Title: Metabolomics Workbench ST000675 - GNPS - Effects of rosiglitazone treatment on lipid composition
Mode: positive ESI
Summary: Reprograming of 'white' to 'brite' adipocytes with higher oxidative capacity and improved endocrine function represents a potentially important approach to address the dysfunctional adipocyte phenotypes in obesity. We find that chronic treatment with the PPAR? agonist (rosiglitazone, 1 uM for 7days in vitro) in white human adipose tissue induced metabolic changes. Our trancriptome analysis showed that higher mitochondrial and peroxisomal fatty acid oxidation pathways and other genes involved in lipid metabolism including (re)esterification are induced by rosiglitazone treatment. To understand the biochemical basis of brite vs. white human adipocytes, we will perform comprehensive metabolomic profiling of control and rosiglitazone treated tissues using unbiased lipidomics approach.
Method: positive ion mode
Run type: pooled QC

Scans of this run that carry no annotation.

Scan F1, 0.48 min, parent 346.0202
70.0676 2
98.9852 5
99.0930 1
115.1301 7
127.0143 4
128.9996 1
136.0723 1
141.0981 1
154.0283 4
170.0225 1
174.9941 3
196.0404 14
198.0245 3
199.0258 8
214.0505 17
240.0230 4
242.0152 15
258.0305 28
284.0164 25
302.0227 30
328.0060 1
329.0024 8
346.0194 100

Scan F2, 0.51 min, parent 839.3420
425.1361 38
453.1677 100
839.3408 20

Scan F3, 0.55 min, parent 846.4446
119.0863 11
135.0806 3
281.1383 6
415.2115 100
432.2380 43
846.4405 20

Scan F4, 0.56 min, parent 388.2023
79.0636 6
93.0716 9
94.0722 2
105.0718 100
106.0754 54
112.0528 2
119.0515 5
121.0685 19
122.0726 3
129.0560 8
147.0704 19
159.0839 6

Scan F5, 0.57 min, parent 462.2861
119.0848 34
120.0912 24
121.0957 10
135.0804 7
137.0877 5
147.0764 19
271.1987 4
283.1541 6
341.0222 7
399.2111 5
416.1951 5
417.2135 100
429.0893 24
445.2974 2

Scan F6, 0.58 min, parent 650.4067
119.0850 5
133.1045 2
203.1459 4
219.1737 61
236.1447 5
236.1757 2
410.1605 2
415.2187 26
432.2408 5
437.1889 4
453.1645 5
454.1681 4
455.1635 2
650.4045 100

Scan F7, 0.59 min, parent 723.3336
337.1064 20
409.1609 71
437.1852 44
437.2026 38
438.2003 100
453.1692 85
454.1780 5
723.3423 3

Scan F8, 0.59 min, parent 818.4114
119.0861 11
135.0797 3
267.1202 3
281.1377 6
295.1164 2
387.1804 25
404.2072 14
415.2118 100
432.2381 57
818.4067 35

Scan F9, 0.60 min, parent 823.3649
409.1621 20
437.1925 100
453.1691 3
823.3671 25

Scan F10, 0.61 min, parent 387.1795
79.0534 1
81.0366 2
83.0516 2
91.0556 3
93.0716 4
103.0521 2
105.0701 62
111.0480 2
119.0484 2
121.0672 10
127.0444 3
129.0580 2
147.0632 2
175.0151 21
227.0453 1
231.0804 2
267.1210 3
275.0610 3
281.1078 3
331.1320 56
369.1805 3
387.1849 100

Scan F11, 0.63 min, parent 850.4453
119.0868 15
120.0883 4
135.0788 3
136.0784 2
136.0881 2
283.1469 10
415.2132 32
416.2168 71
417.2212 83
418.2177 57
419.2242 35
432.2304 26
432.2534 7
433.2353 23
433.2561 15
433.2699 3
434.2435 57
435.2451 42
436.1699 11
436.2057 2
436.2278 3
436.2543 22
437.1996 25
438.1927 8
438.2143 2
453.1753 14
454.1647 2
850.4576 100

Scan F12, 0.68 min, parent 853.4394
437.1935 69
438.1962 100
439.2001 70
